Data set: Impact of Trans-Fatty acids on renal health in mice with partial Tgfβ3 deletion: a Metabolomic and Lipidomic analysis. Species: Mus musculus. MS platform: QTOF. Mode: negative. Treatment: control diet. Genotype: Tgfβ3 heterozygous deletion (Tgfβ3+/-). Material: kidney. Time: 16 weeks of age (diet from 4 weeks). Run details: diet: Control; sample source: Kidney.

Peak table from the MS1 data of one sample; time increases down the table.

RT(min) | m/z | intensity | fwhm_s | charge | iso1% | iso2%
27.95 | 170.911 | 9.9e2 | 26 | - | - | -
28.00 | 324.889 | 1.7e3 | 101 | - | - | -
28.00 | 305.864 | 1.3e3 | 13 | - | - | -
28.01 | 233.930 | 1.1e3 | 19 | - | - | -
28.03 | 225.026 | 1.2e3 | 39 | - | - | -
28.03 | 154.992 | 1.1e3 | 12 | - | - | -
28.03 | 270.975 | 1.0e3 | 46 | - | - | -
28.03 | 638.960 | 9.9e2 | 18 | - | - | -
28.05 | 188.940 | 1.5e3 | 8 | - | - | -
28.05 | 650.865 | 1.0e3 | 19 | - | - | -
28.05 | 303.882 | 1.0e3 | 72 | - | - | -
28.08 | 148.917 | 1.2e3 | 545 | - | - | -
28.08 | 219.951 | 1.1e3 | 11 | - | - | -
28.08 | 179.014 | 9.9e2 | 14 | - | - | -
28.10 | 291.884 | 1.1e3 | 19 | - | - | -
28.10 | 404.977 | 9.9e2 | 109 | - | - | -
28.10 | 340.985 | 9.6e2 | 25 | - | - | -
28.13 | 295.989 | 1.2e3 | 106 | - | - | -
28.15 | 305.862 | 1.2e3 | 25 | - | - | -
28.15 | 327.184 | 9.6e2 | 26 | - | - | -
28.16 | 128.877 | 3.8e3 | 706 | - | - | -
28.16 | 236.947 | 9.8e2 | 15 | - | - | -
28.20 | 624.800 | 1.1e3 | 120 | - | - | -
28.20 | 449.971 | 1.0e3 | 40 | - | - | -
28.23 | 351.907 | 1.1e3 | 27 | - | - | -
28.26 | 166.923 | 1.3e3 | 319 | - | - | -
28.26 | 301.932 | 1.1e3 | 71 | - | - | -
28.26 | 201.894 | 1.0e3 | 10 | - | - | -
28.26 | 225.915 | 9.8e2 | 39 | - | - | -
28.28 | 116.986 | 1.6e3 | 19 | - | - | -
28.31 | 236.929 | 1.1e3 | 26 | - | - | -
28.31 | 398.884 | 1.1e3 | 65 | - | - | -
28.35 | 290.935 | 1.1e3 | 88 | - | - | -
28.35 | 250.982 | 1.1e3 | 106 | - | - | -
28.35 | 229.917 | 9.7e2 | 33 | - | - | -
28.38 | 754.075 | 1.2e3 | 309 | - | - | -
28.38 | 291.884 | 1.0e3 | 31 | - | - | -
28.45 | 321.891 | 1.0e3 | 7 | - | - | -
28.50 | 620.781 | 9.9e2 | 12 | - | - | -
28.51 | 296.990 | 1.2e3 | 186 | - | - | -
28.51 | 340.984 | 1.2e3 | 51 | - | - | -
28.53 | 411.881 | 1.1e3 | 103 | - | - | -
28.55 | 188.947 | 1.7e3 | 57 | - | - | -
28.56 | 152.900 | 1.2e3 | 73 | - | - | -
28.56 | 164.836 | 9.7e2 | 36 | - | - | -
28.58 | 188.933 | 1.8e3 | 56 | - | - | -
28.58 | 336.877 | 1.3e3 | 9 | - | - | -
28.58 | 131.968 | 9.7e2 | 9 | - | - | -
28.60 | 618.784 | 9.8e2 | 72 | - | - | -
28.63 | 148.952 | 1.1e3 | 64 | - | - | -
28.65 | 233.942 | 1.3e3 | 11 | - | - | -
28.66 | 308.860 | 1.2e3 | 281 | - | - | -
28.66 | 276.900 | 1.1e3 | 52 | - | - | -
28.66 | 294.886 | 9.7e2 | 12 | - | - | -
28.68 | 162.839 | 2.5e3 | 467 | - | - | -
28.70 | 136.863 | 1.9e3 | 314 | - | - | -
28.70 | 173.909 | 1.1e3 | 99 | - | - | -
28.71 | 336.865 | 1.6e3 | 8 | - | - | -
28.75 | 275.905 | 1.7e3 | 489 | - | - | -
28.75 | 421.841 | 1.6e3 | 465 | - | - | -
28.75 | 248.886 | 1.1e3 | 64 | - | - | -
28.78 | 510.981 | 1.0e3 | 63 | - | - | -
28.78 | 644.849 | 9.6e2 | 20 | - | - | -
28.80 | 474.841 | 1.3e3 | 225 | - | - | -
28.80 | 116.986 | 1.2e3 | 6 | - | - | -
28.83 | 225.026 | 1.1e3 | 65 | - | - | -
28.83 | 308.907 | 1.0e3 | 17 | - | - | -
28.83 | 236.947 | 1.0e3 | 25 | - | - | -
28.85 | 160.842 | 2.5e3 | 449 | - | - | -
28.85 | 398.883 | 9.9e2 | 53 | - | - | -
28.86 | 236.929 | 1.2e3 | 42 | - | - | -
28.88 | 366.906 | 1.8e3 | 397 | - | - | -
28.88 | 179.014 | 1.1e3 | 43 | - | - | -
28.88 | 184.920 | 1.1e3 | 10 | - | - | -
28.88 | 233.944 | 1.1e3 | 7 | - | - | -
28.90 | 838.942 | 1.4e3 | 407 | - | - | -
28.90 | 418.848 | 1.0e3 | 47 | - | - | -
28.90 | 248.884 | 9.6e2 | 24 | - | - | -
28.91 | 288.936 | 3.4e3 | 624 | - | - | -
28.91 | 154.991 | 1.3e3 | 42 | - | - | -
28.91 | 573.790 | 1.0e3 | 152 | - | - | -
28.91 | 309.859 | 1.0e3 | 21 | - | - | -
28.91 | 608.807 | 9.9e2 | 23 | - | - | -
28.95 | 124.934 | 1.0e3 | 34 | - | - | -
28.96 | 116.986 | 1.4e3 | 33 | - | - | -
28.96 | 291.882 | 1.0e3 | 7 | - | - | -
28.96 | 267.934 | 9.8e2 | 75 | - | - | -
29.00 | 806.969 | 1.2e3 | 32 | - | - | -
29.00 | 676.794 | 1.1e3 | 337 | - | - | -
29.01 | 97.946 | 1.2e3 | 175 | - | - | -
29.03 | 170.871 | 1.7e3 | 396 | - | - | -
29.03 | 468.832 | 1.2e3 | 87 | - | - | -
29.05 | 143.937 | 1.7e3 | 286 | - | - | -
29.05 | 266.151 | 1.3e3 | 73 | - | - | -
29.05 | 233.939 | 1.0e3 | 14 | - | - | -
29.05 | 474.846 | 9.8e2 | 8 | - | - | -
29.06 | 219.966 | 1.6e3 | 194 | - | - | -
29.06 | 154.991 | 1.5e3 | 16 | - | - | -
29.06 | 680.057 | 1.4e3 | 310 | - | - | -
29.06 | 392.885 | 1.1e3 | 14 | - | - | -
29.08 | 505.803 | 1.3e3 | 305 | - | - | -
29.08 | 148.955 | 1.0e3 | 6 | - | - | -
29.08 | 233.946 | 1.0e3 | 12 | - | - | -
29.08 | 521.775 | 1.0e3 | 45 | - | - | -
29.10 | 152.979 | 9.6e2 | 27 | - | - | -
29.13 | 235.999 | 1.9e3 | 658 | - | - | -
29.15 | 188.943 | 1.7e3 | 8 | - | - | -
29.15 | 305.862 | 1.4e3 | 54 | - | - | -
29.16 | 309.859 | 1.0e3 | 35 | - | - | -
29.16 | 274.863 | 1.0e3 | 17 | - | - | -
29.21 | 191.931 | 1.6e3 | 150 | - | - | -
29.23 | 213.916 | 1.3e3 | 423 | - | - | -
29.23 | 291.887 | 1.2e3 | 9 | - | - | -
29.25 | 200.986 | 1.1e3 | 6 | - | - | -
29.26 | 728.808 | 9.6e2 | 105 | - | - | -
29.28 | 290.934 | 1.1e3 | 54 | - | - | -
29.28 | 248.887 | 1.0e3 | 17 | - | - | -
29.28 | 179.014 | 1.0e3 | 22 | - | - | -
29.30 | 180.913 | 1.8e3 | 10 | - | - | -
29.30 | 229.917 | 1.0e3 | 52 | - | - | -
29.30 | 329.958 | 9.7e2 | 54 | - | - | -
29.31 | 952.105 | 1.1e3 | 289 | - | - | -
29.31 | 321.895 | 1.0e3 | 48 | - | - | -
29.31 | 162.933 | 9.9e2 | 22 | - | - | -
29.33 | 215.866 | 1.3e3 | 190 | - | - | -
29.33 | 988.932 | 1.2e3 | 172 | - | - | -
29.35 | 196.920 | 1.1e3 | 120 | - | - | -
29.38 | 350.860 | 1.5e3 | 317 | - | - | -
29.38 | 416.848 | 1.0e3 | 102 | - | - | -
29.40 | 148.952 | 1.2e3 | 36 | - | - | -
29.41 | 540.820 | 1.1e3 | 212 | - | - | -
29.43 | 151.895 | 1.1e3 | 49 | - | - | -
29.45 | 131.968 | 1.2e3 | 26 | - | - | -
29.45 | 144.923 | 1.1e3 | 63 | - | - | -
29.45 | 398.883 | 1.0e3 | 7 | - | - | -
29.45 | 200.987 | 9.6e2 | 13 | - | - | -
29.46 | 489.827 | 1.2e3 | 96 | - | - | -
29.46 | 233.945 | 1.2e3 | 21 | - | - | -
29.48 | 188.947 | 1.5e3 | 30 | - | - | -
29.48 | 384.862 | 1.0e3 | 30 | - | - | -
29.50 | 297.901 | 1.3e3 | 332 | - | - | -
29.51 | 474.842 | 1.1e3 | 42 | - | - | -
29.51 | 303.883 | 9.6e2 | 37 | - | - | -
29.53 | 265.971 | 1.5e3 | 335 | - | - | -
29.53 | 276.899 | 9.6e2 | 16 | - | - | -
29.56 | 1047.936 | 1.4e3 | 934 | - | - | -
29.56 | 730.050 | 1.2e3 | 291 | - | - | -
29.58 | 299.934 | 2.4e3 | 297 | - | - | -
29.60 | 172.867 | 1.9e3 | 229 | - | - | -
29.60 | 188.933 | 1.8e3 | 30 | - | - | -
29.61 | 484.833 | 1.0e3 | 59 | - | - | -
29.68 | 207.920 | 1.6e3 | 168 | - | - | -
29.71 | 375.843 | 2.3e3 | 713 | - | - | -
29.71 | 219.951 | 1.5e3 | 27 | - | - | -
29.71 | 468.832 | 1.2e3 | 158 | - | - | -
29.75 | 248.885 | 1.0e3 | 37 | - | - | -
29.75 | 267.934 | 1.0e3 | 32 | - | - | -
29.76 | 676.793 | 1.0e3 | 105 | - | - | -
29.76 | 174.908 | 9.6e2 | 35 | - | - | -
29.80 | 188.947 | 1.5e3 | 17 | - | - | -
29.81 | 365.889 | 1.7e3 | 514 | - | - | -
29.81 | 459.002 | 1.6e3 | 296 | - | - | -
29.81 | 306.913 | 1.4e3 | 103 | - | - | -
29.83 | 166.866 | 1.1e3 | 16 | - | - | -
29.83 | 666.062 | 1.0e3 | 142 | - | - | -
29.85 | 488.830 | 1.8e3 | 719 | - | - | -
29.85 | 260.916 | 1.0e3 | 76 | - | - | -
29.86 | 152.900 | 1.2e3 | 28 | - | - | -
29.90 | 233.941 | 1.2e3 | 16 | - | - | -
29.91 | 507.875 | 9.8e2 | 53 | - | - | -
29.93 | 174.908 | 1.1e3 | 23 | - | - | -
29.95 | 152.897 | 1.3e3 | 13 | - | - | -
29.96 | 188.933 | 1.8e3 | 11 | - | - | -
29.96 | 170.988 | 1.1e3 | 147 | - | - | -
29.96 | 376.948 | 1.0e3 | 18 | - | - | -
29.96 | 339.877 | 1.0e3 | 122 | - | - | -
29.96 | 494.875 | 9.8e2 | 14 | - | - | -
29.98 | 305.861 | 1.4e3 | 30 | - | - | -
29.98 | 144.923 | 1.1e3 | 19 | - | - | -
30.00 | 336.860 | 2.0e3 | 34 | - | - | -
30.00 | 151.894 | 1.0e3 | 32 | - | - | -
30.01 | 225.026 | 1.1e3 | 44 | - | - | -
30.03 | 814.098 | 9.8e2 | 228 | - | - | -
30.03 | 390.876 | 9.6e2 | 5 | - | - | -
30.05 | 1049.934 | 1.0e3 | 338 | - | - | -
30.06 | 233.946 | 1.1e3 | 19 | - | - | -
30.06 | 539.897 | 1.0e3 | 53 | - | - | -
30.06 | 500.976 | 9.8e2 | 34 | - | - | -
30.08 | 328.956 | 2.7e3 | 267 | - | - | -
30.08 | 336.877 | 1.3e3 | 10 | - | - | -
30.08 | 624.800 | 1.2e3 | 115 | - | - | -
30.08 | 489.827 | 1.1e3 | 33 | - | - | -
30.10 | 370.002 | 1.7e3 | 298 | - | - | -
30.10 | 888.939 | 1.5e3 | 263 | - | - | -
30.10 | 804.068 | 1.1e3 | 299 | - | - | -
30.10 | 556.814 | 1.0e3 | 87 | - | - | -
30.11 | 258.983 | 1.1e3 | 17 | - | - | -
30.11 | 270.976 | 1.1e3 | 53 | - | - | -
30.11 | 428.978 | 9.6e2 | 15 | - | - | -
30.11 | 510.981 | 9.6e2 | 59 | - | - | -
30.15 | 188.946 | 1.8e3 | 11 | - | - | -
30.15 | 88.934 | 1.1e3 | 10 | - | - | -
30.16 | 263.867 | 2.3e3 | 687 | - | - | -
30.16 | 137.900 | 1.7e3 | 424 | - | - | -
30.18 | 310.860 | 1.1e3 | 131 | - | - | -
30.20 | 290.934 | 1.0e3 | 92 | - | - | -
30.20 | 610.975 | 9.8e2 | 7 | - | - | -
30.23 | 476.830 | 1.1e3 | 175 | - | - | -
30.23 | 248.883 | 9.9e2 | 14 | - | - | -
30.23 | 418.848 | 9.6e2 | 79 | - | - | -
30.25 | 416.848 | 1.1e3 | 31 | - | - | -
30.26 | 294.993 | 3.3e3 | 302 | - | - | -
30.26 | 250.982 | 1.1e3 | 29 | - | - | -
30.28 | 534.019 | 1.1e3 | 53 | - | - | -
30.30 | 336.867 | 1.5e3 | 13 | - | - | -
30.31 | 375.951 | 3.1e3 | 195 | - | - | -
30.31 | 532.019 | 2.7e3 | 303 | - | - | -
30.31 | 154.991 | 1.5e3 | 14 | - | - | -
30.31 | 482.814 | 1.3e3 | 200 | - | - | -
30.33 | 123.878 | 1.5e3 | 434 | - | - | -
30.33 | 148.953 | 1.2e3 | 64 | - | - | -
30.35 | 191.949 | 2.5e3 | 331 | - | - | -
30.35 | 1038.927 | 9.8e2 | 172 | - | - | -
30.35 | 706.959 | 9.8e2 | 18 | - | - | -
30.35 | 644.850 | 9.7e2 | 17 | - | - | -
30.36 | 147.011 | 1.4e3 | 584 | - | - | -
30.36 | 131.968 | 9.6e2 | 11 | - | - | -
30.38 | 301.932 | 1.2e3 | 198 | - | - | -
30.38 | 248.888 | 1.0e3 | 18 | - | - | -
30.38 | 329.959 | 1.0e3 | 9 | - | - | -
30.43 | 219.951 | 1.4e3 | 28 | - | - | -
30.43 | 356.030 | 1.2e3 | 10 | - | - | -
30.43 | 201.893 | 1.0e3 | 57 | - | - | -
30.45 | 351.907 | 1.0e3 | 160 | - | - | -
30.46 | 268.897 | 1.3e3 | 572 | - | - | -
30.48 | 174.878 | 3.0e3 | 713 | - | - | -
30.50 | 338.985 | 3.7e3 | 300 | - | - | -
30.51 | 188.933 | 1.7e3 | 40 | - | - | -
30.51 | 128.933 | 1.4e3 | 10 | - | - | -
30.51 | 262.911 | 1.3e3 | 186 | - | - | -
30.51 | 305.861 | 1.2e3 | 50 | - | - | -
30.51 | 144.923 | 1.2e3 | 67 | - | - | -
30.51 | 666.831 | 9.9e2 | 5 | - | - | -
30.53 | 233.930 | 9.8e2 | 21 | - | - | -
30.55 | 342.850 | 1.1e3 | 8 | - | - | -
30.55 | 258.984 | 1.1e3 | 31 | - | - | -
30.55 | 523.988 | 1.0e3 | 24 | - | - | -
30.55 | 270.976 | 1.0e3 | 18 | - | - | -
30.56 | 596.007 | 1.3e3 | 291 | - | - | -
30.56 | 681.058 | 9.8e2 | 51 | - | - | -
30.56 | 291.882 | 9.6e2 | 21 | - | - | -
30.58 | 152.979 | 1.2e3 | 159 | - | - | -
30.61 | 374.955 | 1.8e3 | 187 | - | - | -
30.61 | 178.952 | 1.4e3 | 125 | - | - | -
30.61 | 233.945 | 1.4e3 | 39 | - | - | -
30.61 | 119.932 | 1.0e3 | 42 | - | - | -
30.61 | 448.975 | 9.9e2 | 25 | - | - | -
30.61 | 522.988 | 9.6e2 | 37 | - | - | -
30.63 | 116.986 | 1.3e3 | 73 | - | - | -
30.63 | 295.990 | 1.3e3 | 98 | - | - | -
30.63 | 393.895 | 9.6e2 | 10 | - | - | -
30.65 | 340.204 | 1.0e3 | 22 | - | - | -
30.66 | 670.029 | 1.1e3 | 232 | - | - | -
30.68 | 384.983 | 4.2e3 | 303 | - | - | -
30.68 | 458.001 | 4.1e3 | 297 | - | - | -
30.68 | 447.973 | 2.0e3 | 244 | - | - | -
30.68 | 336.868 | 1.6e3 | 13 | - | - | -
30.70 | 124.935 | 1.0e3 | 45 | - | - | -
30.70 | 452.850 | 9.6e2 | 16 | - | - | -
30.71 | 355.029 | 3.0e3 | 194 | - | - | -
30.71 | 505.803 | 1.2e3 | 127 | - | - | -
30.73 | 260.916 | 1.1e3 | 33 | - | - | -
30.75 | 256.934 | 1.3e3 | 199 | - | - | -
30.75 | 376.949 | 1.1e3 | 50 | - | - | -
30.75 | 354.980 | 1.0e3 | 123 | - | - | -
30.76 | 392.886 | 9.7e2 | 13 | - | - | -
30.80 | 140.995 | 1.3e3 | 51 | - | - | -
30.80 | 203.941 | 1.3e3 | 30 | - | - | -
30.80 | 449.970 | 1.2e3 | 191 | - | - | -
30.80 | 342.850 | 1.1e3 | 12 | - | - | -
30.81 | 524.982 | 1.0e3 | 6 | - | - | -
30.83 | 151.894 | 9.7e2 | 31 | - | - | -
30.85 | 533.020 | 1.3e3 | 285 | - | - | -
30.85 | 305.916 | 9.8e2 | 49 | - | - | -
30.85 | 321.895 | 9.7e2 | 18 | - | - | -
30.86 | 336.863 | 1.6e3 | 6 | - | - | -
30.86 | 150.961 | 1.3e3 | 113 | - | - | -
30.86 | 788.946 | 1.3e3 | 489 | - | - | -
30.86 | 666.062 | 9.6e2 | 56 | - | - | -
30.88 | 255.010 | 1.9e3 | 199 | - | - | -
30.88 | 170.988 | 1.3e3 | 89 | - | - | -
30.88 | 248.885 | 1.1e3 | 44 | - | - | -
30.88 | 276.897 | 1.0e3 | 17 | - | - | -
30.90 | 606.038 | 1.9e3 | 303 | - | - | -
30.90 | 219.951 | 1.2e3 | 16 | - | - | -
30.91 | 254.936 | 2.6e3 | 281 | - | - | -
30.91 | 521.991 | 1.5e3 | 249 | - | - | -
30.91 | 319.890 | 1.3e3 | 269 | - | - | -
30.93 | 91.022 | 1.4e3 | 258 | - | - | -
30.93 | 233.930 | 1.2e3 | 14 | - | - | -
30.93 | 233.946 | 1.1e3 | 12 | - | - | -
30.93 | 296.990 | 1.1e3 | 109 | - | - | -
30.93 | 266.152 | 9.6e2 | 65 | - | - | -
30.95 | 188.947 | 1.7e3 | 40 | - | - | -
30.95 | 340.984 | 1.2e3 | 164 | - | - | -
30.96 | 181.926 | 9.7e2 | 22 | - | - | -
30.96 | 524.979 | 9.6e2 | 11 | - | - | -
30.98 | 218.869 | 3.8e3 | 701 | - | - | -
30.98 | 184.920 | 9.7e2 | 38 | - | - | -
31.00 | 954.103 | 9.8e2 | 189 | - | - | -
31.01 | 324.889 | 1.9e3 | 204 | - | - | -
31.01 | 666.836 | 9.9e2 | 49 | - | - | -
31.03 | 329.029 | 2.2e3 | 168 | - | - | -
31.03 | 160.976 | 1.8e3 | 11 | - | - | -
31.03 | 321.897 | 1.0e3 | 17 | - | - | -
31.05 | 166.994 | 3.7e3 | 264 | - | - | -
31.05 | 181.992 | 1.0e3 | 31 | - | - | -
31.05 | 392.881 | 9.9e2 | 6 | - | - | -
31.05 | 416.847 | 9.8e2 | 9 | - | - | -
31.06 | 196.920 | 1.0e3 | 28 | - | - | -
31.08 | 460.000 | 1.0e3 | 243 | - | - | -
31.08 | 448.975 | 9.6e2 | 10 | - | - | -
31.10 | 219.951 | 1.4e3 | 9 | - | - | -
31.11 | 188.947 | 2.0e3 | 12 | - | - | -
31.13 | 385.981 | 2.3e3 | 303 | - | - | -
31.13 | 339.988 | 1.6e3 | 283 | - | - | -
31.13 | 556.815 | 1.1e3 | 65 | - | - | -
31.15 | 191.931 | 1.5e3 | 32 | - | - | -
31.15 | 330.896 | 1.3e3 | 179 | - | - | -
31.15 | 233.945 | 1.1e3 | 6 | - | - | -
31.16 | 607.039 | 1.2e3 | 290 | - | - | -
31.16 | 181.926 | 1.0e3 | 35 | - | - | -
31.16 | 734.827 | 9.6e2 | 17 | - | - | -
31.18 | 329.959 | 1.0e3 | 11 | - | - | -
31.18 | 258.983 | 9.9e2 | 40 | - | - | -
31.18 | 638.959 | 9.8e2 | 57 | - | - | -
31.20 | 236.929 | 1.6e3 | 134 | - | - | -
31.20 | 337.205 | 1.3e3 | 175 | - | - | -
31.21 | 336.877 | 1.3e3 | 12 | - | - | -
31.21 | 260.917 | 1.2e3 | 13 | - | - | -
31.23 | 180.915 | 2.0e3 | 17 | - | - | -
31.23 | 814.098 | 1.1e3 | 43 | - | - | -
31.25 | 188.934 | 1.7e3 | 22 | - | - | -
31.25 | 195.947 | 9.8e2 | 20 | - | - | -
31.26 | 116.986 | 1.4e3 | 29 | - | - | -
31.26 | 367.905 | 1.2e3 | 36 | - | - | -
31.28 | 474.841 | 1.1e3 | 139 | - | - | -
31.28 | 233.940 | 1.1e3 | 5 | - | - | -
31.28 | 236.946 | 1.1e3 | 32 | - | - | -
31.28 | 521.775 | 9.6e2 | 29 | - | - | -
31.30 | 308.860 | 1.3e3 | 144 | - | - | -
31.31 | 148.955 | 1.4e3 | 4 | - | - | -
31.31 | 306.913 | 1.3e3 | 86 | - | - | -
31.31 | 248.887 | 1.0e3 | 24 | - | - | -
31.31 | 309.859 | 9.7e2 | 13 | - | - | -
31.31 | 250.983 | 9.6e2 | 16 | - | - | -
31.33 | 117.936 | 1.0e3 | 58 | - | - | -
31.35 | 336.859 | 1.6e3 | 12 | - | - | -
31.35 | 152.899 | 1.5e3 | 120 | - | - | -
31.35 | 144.923 | 9.8e2 | 59 | - | - | -
31.36 | 191.950 | 2.5e3 | 58 | - | - | -
31.36 | 225.897 | 1.3e3 | 386 | - | - | -
31.36 | 97.946 | 1.1e3 | 36 | - | - | -
31.36 | 291.883 | 1.0e3 | 10 | - | - | -
31.36 | 740.080 | 1.0e3 | 90 | - | - | -
31.36 | 938.936 | 9.9e2 | 294 | - | - | -
31.38 | 178.950 | 1.3e3 | 19 | - | - | -
31.38 | 141.888 | 1.1e3 | 10 | - | - | -
31.40 | 114.949 | 2.0e3 | 118 | - | - | -
31.40 | 219.950 | 1.2e3 | 10 | - | - | -
31.40 | 233.940 | 1.0e3 | 5 | - | - | -
31.41 | 666.839 | 1.0e3 | 6 | - | - | -
31.41 | 560.978 | 9.7e2 | 81 | - | - | -
31.41 | 476.829 | 9.6e2 | 28 | - | - | -
31.43 | 310.860 | 9.6e2 | 32 | - | - | -
31.45 | 118.980 | 1.8e3 | 488 | - | - | -
31.46 | 180.901 | 3.7e3 | 284 | - | - | -
31.50 | 266.151 | 1.0e3 | 49 | - | - | -
31.50 | 164.836 | 9.8e2 | 7 | - | - | -
31.51 | 660.821 | 1.2e3 | 644 | - | - | -
31.53 | 151.895 | 1.0e3 | 32 | - | - | -
31.55 | 233.938 | 1.0e3 | 9 | - | - | -
31.55 | 191.001 | 1.0e3 | 22 | - | - | -
31.56 | 406.861 | 2.7e3 | 666 | - | - | -
31.56 | 270.976 | 1.0e3 | 39 | - | - | -
31.56 | 269.131 | 9.6e2 | 74 | - | - | -
31.58 | 188.933 | 1.9e3 | 24 | - | - | -
31.58 | 148.954 | 1.2e3 | 16 | - | - | -
31.58 | 353.857 | 1.2e3 | 82 | - | - | -
31.58 | 225.915 | 1.1e3 | 105 | - | - | -
31.58 | 384.863 | 1.0e3 | 65 | - | - | -
31.60 | 130.888 | 2.1e3 | 348 | - | - | -
31.60 | 172.867 | 1.8e3 | 73 | - | - | -
31.60 | 738.950 | 1.3e3 | 540 | - | - | -
31.60 | 340.857 | 1.2e3 | 106 | - | - | -
31.60 | 248.937 | 1.0e3 | 30 | - | - | -
31.61 | 305.862 | 1.2e3 | 59 | - | - | -
31.65 | 336.867 | 1.8e3 | 38 | - | - | -
31.65 | 437.815 | 1.8e3 | 317 | - | - | -
31.65 | 236.929 | 1.3e3 | 55 | - | - | -
